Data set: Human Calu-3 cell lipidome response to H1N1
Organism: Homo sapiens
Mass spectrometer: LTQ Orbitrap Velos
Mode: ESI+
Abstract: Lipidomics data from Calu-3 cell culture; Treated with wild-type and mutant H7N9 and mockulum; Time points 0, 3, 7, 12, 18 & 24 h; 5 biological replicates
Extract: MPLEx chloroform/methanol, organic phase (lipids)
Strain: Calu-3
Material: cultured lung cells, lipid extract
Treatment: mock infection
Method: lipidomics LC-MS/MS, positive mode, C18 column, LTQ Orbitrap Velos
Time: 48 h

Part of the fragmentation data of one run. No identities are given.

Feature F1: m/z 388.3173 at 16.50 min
223.042 (17), 269.248 (50), 279.198 (8), 297.216 (6), 313.085 (5), 314.329 (4), 328.210 (7), 329.692 (7), 332.141 (10), 333.051 (100), 334.142 (5), 334.978 (4), 343.044 (10), 359.356 (5), 370.305 (19), 371.270 (58), 375.976 (9), 379.313 (5)

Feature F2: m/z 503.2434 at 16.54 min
251.030 (4), 280.987 (9), 297.085 (11), 362.282 (9), 367.316 (21), 415.102 (6), 427.086 (6), 442.934 (11), 443.733 (6), 444.352 (11), 445.292 (8), 447.106 (12), 459.453 (5), 475.181 (5), 485.230 (48), 486.432 (100), 494.951 (8), 503.247 (45)

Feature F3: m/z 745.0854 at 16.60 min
183.970 (100), 559.584 (10), 568.618 (10), 603.134 (14), 603.739 (26), 619.051 (56), 633.294 (22), 685.230 (27), 686.234 (20), 687.285 (19), 699.910 (10), 700.735 (12), 709.386 (55), 726.472 (52), 727.447 (74), 728.712 (25), 735.759 (13), 742.396 (11)

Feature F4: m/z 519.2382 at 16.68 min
296.981 (6), 397.225 (6), 399.203 (11), 415.197 (6), 421.452 (5), 445.250 (7), 456.944 (12), 459.112 (34), 460.284 (100), 461.360 (14), 463.278 (64), 474.831 (8), 483.486 (13), 484.489 (7), 491.448 (6), 501.176 (81), 502.152 (36), 510.351 (6)

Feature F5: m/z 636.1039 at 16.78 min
618.921 (100)

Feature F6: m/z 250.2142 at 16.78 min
95.049 (3), 153.070 (10), 188.157 (1), 223.976 (7), 233.036 (8), 236.898 (1), 241.987 (16), 250.214 (100)

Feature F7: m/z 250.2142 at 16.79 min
123.983 (9), 160.949 (8), 166.194 (5), 168.029 (18), 179.138 (9), 182.041 (7), 190.174 (8), 192.035 (5), 194.206 (8), 204.207 (17), 231.282 (9), 232.214 (100), 233.209 (44), 235.237 (6), 247.123 (5)

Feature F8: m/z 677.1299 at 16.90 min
108.109 (5), 139.045 (5), 184.073 (45), 247.985 (5), 251.234 (5), 318.953 (5), 347.811 (4), 347.838 (4), 354.792 (5), 392.106 (5), 476.502 (5), 511.156 (5), 515.318 (100), 610.211 (6), 623.880 (5)

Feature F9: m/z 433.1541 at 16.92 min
98.984 (100), 147.117 (6), 208.953 (21), 210.950 (26), 244.997 (11), 321.029 (5), 377.091 (10), 433.154 (94)

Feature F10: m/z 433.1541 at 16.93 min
209.024 (6), 211.026 (8), 279.070 (6), 318.938 (8), 320.923 (100), 322.922 (67), 377.120 (22), 415.427 (5)

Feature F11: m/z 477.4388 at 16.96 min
95.086 (4), 98.984 (6), 104.107 (100), 125.000 (30), 137.000 (17), 147.116 (4), 155.010 (20), 163.015 (6), 181.026 (35), 184.073 (53), 193.027 (5), 211.037 (5), 240.100 (34), 260.992 (17), 337.023 (48), 341.305 (6), 393.086 (46), 419.259 (6)

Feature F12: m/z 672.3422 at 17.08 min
403.300 (22), 458.793 (18), 507.110 (21), 555.524 (22), 556.737 (19), 568.797 (21), 584.127 (38), 586.465 (43), 598.549 (25), 611.460 (23), 612.229 (37), 617.227 (48), 640.387 (30), 643.096 (22), 643.946 (27), 645.181 (19), 654.244 (100), 655.566 (80)

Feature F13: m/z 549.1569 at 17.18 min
116.975 (32), 184.027 (8), 308.978 (9), 433.254 (10), 443.324 (25), 461.033 (10), 463.151 (11), 486.267 (8), 488.452 (12), 489.075 (14), 491.106 (18), 493.182 (64), 513.383 (14), 519.307 (13), 530.666 (61), 531.441 (71), 532.221 (100), 540.385 (11)

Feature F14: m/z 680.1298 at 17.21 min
479.398 (11), 508.059 (9), 561.625 (14), 568.221 (6), 577.001 (6), 581.872 (7), 586.838 (10), 594.728 (5), 617.670 (10), 618.651 (9), 619.672 (10), 621.530 (7), 623.243 (27), 624.170 (21), 644.188 (5), 661.601 (24), 662.451 (100), 663.422 (6)

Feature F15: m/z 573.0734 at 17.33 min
184.044 (40), 283.303 (7), 299.127 (7), 332.038 (9), 372.353 (13), 373.115 (14), 415.125 (10), 425.320 (7), 491.277 (10), 512.651 (14), 514.386 (13), 516.980 (84), 529.446 (8), 530.535 (7), 545.048 (17), 554.359 (79), 555.384 (100), 564.091 (32)

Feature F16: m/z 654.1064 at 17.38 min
173.050 (5), 636.308 (16), 637.106 (100)

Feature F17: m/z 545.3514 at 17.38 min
146.982 (100), 147.985 (7), 339.288 (14), 340.292 (55), 485.263 (9), 486.267 (58)

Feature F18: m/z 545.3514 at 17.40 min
485.339 (30), 486.315 (100), 527.349 (11)

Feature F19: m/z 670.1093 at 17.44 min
317.170 (17), 472.246 (15), 497.419 (12), 525.568 (12), 527.582 (17), 551.923 (13), 556.303 (16), 571.472 (20), 583.566 (18), 593.530 (35), 604.281 (14), 609.632 (13), 610.885 (20), 614.970 (16), 634.342 (14), 651.762 (100), 652.756 (19), 654.124 (14)

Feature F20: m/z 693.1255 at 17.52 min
183.961 (72), 305.171 (9), 459.119 (8), 505.344 (8), 517.296 (7), 548.279 (8), 595.451 (24), 599.613 (11), 605.390 (8), 607.260 (11), 610.304 (7), 632.467 (21), 648.374 (10), 658.028 (9), 666.359 (8), 669.323 (8), 674.478 (46), 675.492 (100)

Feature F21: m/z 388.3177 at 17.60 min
133.085 (9), 224.201 (7), 269.118 (5), 269.247 (100)

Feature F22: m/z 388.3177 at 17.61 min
121.103 (4), 220.222 (5), 229.074 (5), 269.267 (100), 276.905 (9), 287.163 (5), 328.178 (7), 331.119 (5), 332.264 (10), 333.190 (6), 371.251 (7)

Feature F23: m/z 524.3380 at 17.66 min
183.992 (100), 184.980 (9), 186.074 (11), 339.289 (9), 506.338 (55), 507.324 (7)

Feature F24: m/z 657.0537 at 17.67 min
199.133 (5), 303.196 (4), 334.969 (8), 372.983 (10), 390.993 (84), 421.467 (4), 495.204 (4), 657.052 (100)

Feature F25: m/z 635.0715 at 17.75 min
137.028 (15), 143.022 (22), 171.122 (70), 265.216 (12), 284.109 (9), 295.141 (19), 298.101 (12), 325.034 (12), 463.176 (17), 512.436 (10), 558.063 (9), 563.217 (10), 574.097 (23), 579.316 (61), 581.362 (19), 589.673 (12), 616.388 (34), 617.421 (100)

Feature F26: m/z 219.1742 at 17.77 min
121.068 (5), 125.066 (25), 133.071 (12), 135.076 (6), 138.940 (23), 141.171 (18), 145.130 (45), 158.199 (14), 158.947 (32), 161.087 (13), 163.074 (62), 177.878 (100), 201.139 (53)

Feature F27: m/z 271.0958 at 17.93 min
243.061 (1), 271.093 (100)

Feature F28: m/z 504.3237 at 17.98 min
363.363 (20), 445.322 (14), 459.409 (5), 461.249 (25), 486.385 (27), 487.266 (100), 487.932 (7), 495.739 (6)

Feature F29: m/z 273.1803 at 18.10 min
127.148 (16), 144.998 (15), 151.138 (25), 169.953 (33), 203.133 (48), 214.982 (62), 217.094 (20), 232.025 (72), 243.068 (21), 245.035 (40), 255.191 (100), 256.985 (15)

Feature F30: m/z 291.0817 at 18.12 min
165.076 (7), 173.098 (8), 179.095 (35), 193.055 (21), 207.115 (22), 217.261 (13), 219.196 (5), 231.122 (9), 235.163 (15), 245.239 (25), 249.224 (22), 255.236 (13), 263.218 (10), 272.266 (6), 273.231 (100), 274.183 (19), 287.086 (7), 289.130 (26)
